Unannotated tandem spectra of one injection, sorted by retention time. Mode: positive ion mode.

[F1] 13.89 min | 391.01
very strong (above 50% of base peak): 148.95,278.64,166.52 | medium (5-20%): 384.70,363.81,260.26,188.98,165.50,360.19,245.03,339.98,333.91 | weak (below 5%): 274.66,354.44

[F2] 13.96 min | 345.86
very strong (above 50% of base peak): 218.79 | strong (20-50%): 219.76 | medium (5-20%): 134.01 | weak (below 5%): 187.90,134.75,189.03,119.01

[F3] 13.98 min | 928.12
very strong (above 50% of base peak): 745.03,804.91,653.06,685.13 | strong (20-50%): 713.06,497.93 | medium (5-20%): 492.00,787.20,667.05,659.07,703.02,860.41,670.94,328.99,731.06,545.00,412.03,794.84

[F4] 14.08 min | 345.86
very strong (above 50% of base peak): 218.83 | strong (20-50%): 219.83,135.06 | medium (5-20%): 187.85,133.82 | weak (below 5%): 218.01,116.84

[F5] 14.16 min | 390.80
very strong (above 50% of base peak): 148.89,278.66 | strong (20-50%): 260.41,149.57 | medium (5-20%): 166.52,354.23,337.45,189.56,112.62 | weak (below 5%): 380.98,362.83

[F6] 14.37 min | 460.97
very strong (above 50% of base peak): 414.87,415.83 | medium (5-20%): 294.68,280.81,414.25 | weak (below 5%): 397.95,246.82,460.96,295.71,276.77,281.79,133.04,441.98,396.93,277.63,412.86,389.83,134.81

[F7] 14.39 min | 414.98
very strong (above 50% of base peak): 118.96 | strong (20-50%): 126.42,294.86 | medium (5-20%): 336.59,403.11,276.92,251.39,156.10,335.70,186.15,397.08,207.96,368.82,367.61,278.50 | weak (below 5%): 216.69,133.05,280.72

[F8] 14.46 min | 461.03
very strong (above 50% of base peak): 415.89 | medium (5-20%): 352.83,413.32,242.74,397.89,316.72,192.77,414.88,313.08,132.73,295.64 | weak (below 5%): 294.73,219.17,414.19

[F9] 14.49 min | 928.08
very strong (above 50% of base peak): 804.99,745.01 | strong (20-50%): 713.08,685.08 | medium (5-20%): 466.08,653.16,726.90,787.23,822.84,635.12,497.86,762.75,557.86,369.16,772.96,765.01,538.92,666.95

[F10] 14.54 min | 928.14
very strong (above 50% of base peak): 745.15,805.13 | strong (20-50%): 652.93,713.03,685.07 | medium (5-20%): 787.15,497.96,437.80,695.09,822.71,504.80,526.41,472.89,762.59,492.02,726.74,634.94,821.32

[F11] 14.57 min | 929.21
very strong (above 50% of base peak): 745.06,805.05 | strong (20-50%): 745.99,685.00 | medium (5-20%): 805.97,713.02,714.02,686.12,727.01,762.85,653.26,787.04,594.65,772.57,497.88,668.31,634.99,667.05

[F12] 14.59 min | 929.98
very strong (above 50% of base peak): 805.93 | strong (20-50%): 746.04,686.14,713.86,685.16 | medium (5-20%): 767.51,466.18,499.25,617.85,788.34,502.63,764.03,600.49,804.68,316.10,695.94,281.79,706.25

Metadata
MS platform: LCQ Classic
Preparation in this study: Cyanobacterial extracts fractionated into nine fractions by polarity; LC-MS/MS on an LCQ Classic.
Sample: material: barbamide; run type: standard
Dataset: Molecular networking as a dereplication strategy-Figure 3
Accession: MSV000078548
